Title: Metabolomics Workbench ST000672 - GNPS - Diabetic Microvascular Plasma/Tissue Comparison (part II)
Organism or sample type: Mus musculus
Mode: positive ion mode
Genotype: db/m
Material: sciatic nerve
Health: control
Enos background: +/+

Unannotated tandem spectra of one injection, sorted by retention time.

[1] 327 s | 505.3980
505.400 100
59.062 42
432.386 20
432.405 12
123.112 3
432.428 2

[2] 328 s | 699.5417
699.539 100
640.468 23
681.547 15
516.472 14
519.497 5
501.486 4
518.483 4
262.254 3
146.984 2
519.524 1
263.259 1
500.493 1
59.063 1
601.512 1
640.424 1
586.199 1

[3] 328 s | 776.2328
776.230 100
355.070 42
371.102 38
429.088 20
445.121 19
281.052 17
591.525 17
341.019 16
741.200 14
503.108 14
717.447 8
266.999 8
184.074 8
223.067 7
593.457 6
297.082 5
590.522 5
519.140 5

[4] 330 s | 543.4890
543.485 100
470.401 14
508.346 7
123.119 2
404.365 2
226.002 1
468.913 1
244.012 1
225.003 1
222.996 1
184.936 1
241.000 1
236.025 1
526.370 1

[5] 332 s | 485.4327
485.427 100
59.062 28
425.308 16
88.113 11

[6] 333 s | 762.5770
704.522 100
621.487 77
577.516 42
184.073 22
335.259 2
337.275 1

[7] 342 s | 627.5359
627.533 100
497.415 24
341.306 17
609.465 11
420.382 4
203.179 1
625.537 1
395.315 1
149.075 1
378.374 1
269.225 1
119.085 1
133.101 1
267.270 1
403.356 1
349.347 1
95.085 1

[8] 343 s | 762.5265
577.519 100
762.523 55
621.488 31
184.074 2
704.525 1

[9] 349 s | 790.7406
605.542 100
604.539 21
603.535 16
369.352 5
649.513 4
184.073 2
404.389 2
703.576 1

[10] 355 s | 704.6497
184.074 100
185.076 42
686.569 17
125.000 11
702.333 8
184.963 5
86.098 4
166.063 2
184.857 2
503.504 2
627.496 1
104.109 1

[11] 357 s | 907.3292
630.553 100
907.333 24
629.550 22
890.583 20

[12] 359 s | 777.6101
592.538 100
591.536 15
636.509 4
184.073 2
590.653 1

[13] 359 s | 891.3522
706.585 100
891.352 60
614.558 29
705.580 14
874.584 13
613.556 6
631.559 5
630.549 2
629.558 1
352.285 1

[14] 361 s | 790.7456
605.545 100
369.354 74
649.524 36
404.391 27
184.074 24
604.539 15
732.555 15
603.536 11
707.541 4
591.536 3
386.381 2

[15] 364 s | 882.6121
882.602 100
605.547 57
865.591 14
523.472 13
184.074 11
313.275 8
697.515 6
285.241 6
541.485 5
703.536 3
523.490 2
541.509 2
824.570 2
765.621 1
824.609 1
795.586 1
125.001 1
163.061 1

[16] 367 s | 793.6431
706.536 100
735.564 18
184.073 17
652.531 6
624.506 5
734.561 5
185.078 2
370.349 2
608.560 2
754.533 1
651.528 1
186.080 1

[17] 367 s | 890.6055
705.583 100
890.594 92
613.554 32
873.590 14
792.660 14
832.584 10
630.549 6
790.651 6
807.571 4
810.666 4
810.703 2
184.072 2
630.612 2
265.266 1
872.635 1
352.287 1
830.538 1
339.286 1

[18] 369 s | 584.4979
549.461 100
446.397 28
584.497 25
380.349 15
123.116 9
313.274 8
502.460 4
507.333 4
311.257 3
476.404 2
567.430 2
339.280 2
497.284 2
567.486 2
184.079 2
88.115 2
502.476 2
285.251 2

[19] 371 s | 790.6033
605.548 100
732.552 17
649.517 7
184.073 3
352.285 3
339.290 2
265.252 2
603.620 2
341.304 2
267.268 1

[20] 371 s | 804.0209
618.553 100
605.553 60
184.073 59
782.559 27
783.581 24
783.550 23
745.456 23
587.545 20
603.520 20
621.497 17
744.563 14
784.576 14
784.545 14
623.603 11
732.543 10
619.561 8
649.525 7
617.540 7

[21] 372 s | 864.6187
806.569 100
864.609 35
679.565 16
184.073 10
766.647 5
784.662 3
764.640 2
604.596 2
723.533 2
733.556 2
622.611 2

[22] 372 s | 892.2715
792.660 100
794.657 82
707.590 63
606.551 47
605.559 33
793.668 30
810.687 27
791.546 25
615.578 24
630.618 19
892.281 19
834.607 18
875.596 17
834.579 17
812.676 17
707.561 16
791.658 14
706.577 14

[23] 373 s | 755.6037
696.468 100
184.073 89
572.472 67
550.489 28
146.982 15
571.467 11
733.557 7
732.569 7
738.540 6
753.131 6
549.479 5
439.232 5
753.161 5
737.606 5

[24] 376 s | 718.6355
184.074 100
577.515 51
185.077 24
603.535 19
700.583 6
576.507 4
125.000 4
716.302 3
575.504 3
86.099 1
701.509 1
549.490 1

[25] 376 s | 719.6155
184.074 100
578.519 55
604.539 32
185.078 31
186.078 13
577.514 6
701.583 5
576.509 5
125.001 3
717.295 2
702.515 2
540.535 2

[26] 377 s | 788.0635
603.535 100
184.073 5
623.510 1
352.284 1
265.255 1

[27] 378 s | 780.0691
721.477 100
759.572 89
597.484 71
758.570 58
184.073 54
760.571 34
575.503 24
605.550 13
760.598 10
146.982 9
778.068 8
185.078 7

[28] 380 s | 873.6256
605.551 100
758.567 60
184.074 30
649.520 29
688.635 12
269.090 5
856.558 4
813.506 4
786.582 4
185.078 3
786.608 3
637.552 3
649.568 2
772.546 2
588.265 2
793.650 2
576.495 2

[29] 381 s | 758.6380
184.073 100
756.150 22
125.001 14
184.859 9
185.066 8
496.340 8
185.169 7
184.966 6
86.098 6
575.504 4
502.330 3
166.063 3
478.329 3
520.339 2

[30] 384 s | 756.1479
184.073 100
738.588 69
576.537 27
558.520 25
732.557 15
262.255 12
754.537 10
697.463 9
615.526 9
754.144 7
614.523 6
721.492 6
601.518 5
753.572 5
694.521 5
734.556 5
546.518 5
502.335 4

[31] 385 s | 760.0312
184.073 100
185.076 21
125.000 5
757.146 3
86.098 2
186.078 2

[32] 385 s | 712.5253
712.523 100
325.275 23
571.507 22
388.258 12
337.276 10
376.266 4
448.301 2
653.467 2
694.508 2
323.263 1
390.289 1
278.289 1
177.170 1
339.294 1
399.249 1
315.281 1
313.272 1
184.075 1

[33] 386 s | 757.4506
184.074 100
739.594 21
603.530 5
185.077 4
559.530 4
746.586 3
574.567 3
577.558 2
603.558 2
733.556 2

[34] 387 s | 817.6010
632.568 100
759.573 48
676.538 43
631.565 12
184.073 9
758.569 4
675.534 4
185.075 1

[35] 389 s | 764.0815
623.503 100
184.073 34
746.601 11
721.483 11
728.596 11
601.523 6
547.517 5
706.553 5
548.524 5
566.537 4
388.293 4
186.076 3
759.573 3
729.598 3
185.074 3
164.008 3
579.533 3
606.554 2

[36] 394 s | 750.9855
609.518 100
387.283 99
386.277 96
385.274 43
364.261 39
365.265 39
361.274 35
610.527 29
390.278 26
366.268 24
388.285 15
184.073 13
732.529 8
363.289 8
510.290 7
362.276 6
267.288 6
391.284 5

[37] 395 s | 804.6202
619.565 100
746.569 40
605.548 26
184.074 8
663.535 6
786.629 2
689.650 1
352.282 1

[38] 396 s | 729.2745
711.595 100
549.543 37
264.269 22
265.273 14
710.590 12
548.538 11
531.534 11
567.554 7
530.528 3
566.550 2
519.534 2
282.281 2
252.268 2
533.546 2
283.284 1

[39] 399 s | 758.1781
184.073 100
185.076 5
756.552 3
734.568 3
740.610 2
125.000 2

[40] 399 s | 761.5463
184.073 100
185.076 37
759.159 17
125.000 11
184.963 5
497.342 4
86.098 4
184.857 3
578.519 3
496.339 2
166.063 2
505.345 2

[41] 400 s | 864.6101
864.599 100
766.650 45
561.523 19
604.596 12
763.595 7
679.572 6
846.595 6
784.679 6
784.655 5
264.273 5
540.316 4
279.267 4
735.571 4
780.560 4
828.590 3
762.591 3
782.563 3
828.560 2

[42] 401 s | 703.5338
703.538 100
562.525 19
312.265 11
313.266 9
184.074 6
392.283 6
311.260 6
391.281 5
314.266 5
393.281 3
390.282 3
389.266 3
561.522 3
340.298 2
265.255 2
342.301 2
560.524 2
393.296 1

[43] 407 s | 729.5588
711.597 100
549.544 38
264.269 22
265.272 16
531.533 12
548.540 7
567.554 5
340.293 5
588.535 4
341.296 4
339.288 3
390.270 2
282.280 2
530.529 2
533.549 2
389.266 2
710.594 2
519.535 2

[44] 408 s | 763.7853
184.074 100
185.077 49
186.078 38
761.157 7
187.081 5
125.000 3

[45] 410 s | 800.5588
800.558 100
782.649 42
385.275 18
620.596 16
416.294 11
638.607 8
659.537 8
184.074 8
264.272 7
741.466 4
602.585 3
740.459 3
657.578 3
339.285 3
727.530 2
727.558 2
603.512 2
782.549 2

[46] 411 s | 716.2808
575.512 100
340.296 49
339.291 37
184.073 25
326.278 24
377.264 23
341.293 23
601.513 23
325.274 18
574.521 16
390.280 15
376.264 12
391.271 11
327.282 11
392.283 7
378.277 7
341.320 6
557.527 6

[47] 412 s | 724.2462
361.276 100
583.512 75
577.523 67
364.258 54
264.272 13
484.290 12
581.552 11
544.538 9
582.540 9
339.316 9
339.297 7
484.282 6
407.329 6
203.181 6
388.272 6
279.270 5
266.280 5
706.531 5

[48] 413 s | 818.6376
633.582 100
760.586 30
677.550 20
184.074 5
352.284 1

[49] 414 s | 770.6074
629.541 100
184.073 28
628.535 13
752.602 12
627.535 8
590.551 5
342.308 5
572.537 3
341.304 3
343.313 3
655.563 2
262.254 2
762.588 1
760.581 1
768.125 1

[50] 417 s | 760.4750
184.073 100
758.157 17
125.001 10
496.339 6
184.962 5
86.098 4
185.074 3
184.857 3
185.168 3
577.519 3
504.345 3
166.063 2
478.328 2

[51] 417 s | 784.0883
184.074 100
766.618 89
586.551 25
604.565 16
724.500 15
262.251 11
601.514 9
760.571 9
725.498 8
782.563 8
124.998 6
600.499 6
622.573 5
628.548 5
185.075 4
643.577 4
599.493 4
578.494 4

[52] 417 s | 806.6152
788.638 100
626.583 42
184.073 24
262.254 18
608.574 12
644.599 8
264.266 4
651.534 3
627.537 3
748.588 2
280.264 2
786.600 2
596.585 1
665.555 1
250.255 1
610.596 1
311.236 1

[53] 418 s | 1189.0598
1183.381 100
1183.716 83
1120.692 27
1120.355 24
289.149 9
1173.258 9
1189.057 9
1050.189 7
1139.702 6
993.651 6
937.107 6
1087.331 5
1173.752 5
1087.663 5
1139.362 4
1123.718 4
614.327 4
588.311 4

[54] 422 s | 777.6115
386.279 100
385.275 87
636.542 65
392.293 54
393.296 43
184.074 27
388.295 24
387.291 22
580.530 18
390.277 14
391.282 11
579.527 10
759.553 9
578.523 9
509.283 8
185.077 8
340.294 6
314.278 6

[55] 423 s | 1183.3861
1183.384 100
1120.693 36
1120.359 34
1173.258 11
1178.042 10
937.108 10
993.646 10
1087.672 9
1177.714 9
289.151 9
1087.341 8
1050.197 8
1123.729 8
1173.764 6
1139.710 6
831.033 5
937.602 5
887.572 5

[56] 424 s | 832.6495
774.600 100
184.074 18
773.511 4
814.664 3
745.578 3
649.517 3
633.582 2
647.599 2
652.600 1
604.540 1

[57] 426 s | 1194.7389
1183.720 100
1183.386 66
1120.696 33
1120.359 26
1189.391 13
1173.258 9
1189.060 9
1087.675 8
1177.721 8
1123.733 8
1087.335 8
993.657 8
1173.758 8
1178.037 8
1139.701 7
289.150 6
1050.190 6
937.110 6

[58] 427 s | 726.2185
339.292 100
585.525 63
388.264 53
335.260 49
392.295 33
337.275 19
363.287 12
390.278 10
708.532 6
708.510 6
683.500 5
290.274 5
462.311 4
458.262 4
462.294 4
308.300 4
121.100 4
563.515 4

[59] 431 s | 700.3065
311.263 100
390.271 49
292.308 23
364.260 19
309.257 12
388.262 7

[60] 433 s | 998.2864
998.283 100
371.098 22
355.069 22
429.086 13
503.098 12
963.232 10
341.018 10
281.051 8
267.004 6
445.118 5
445.136 5
593.148 4
963.283 3
355.097 3
445.104 2
223.065 2
519.148 2
297.086 2
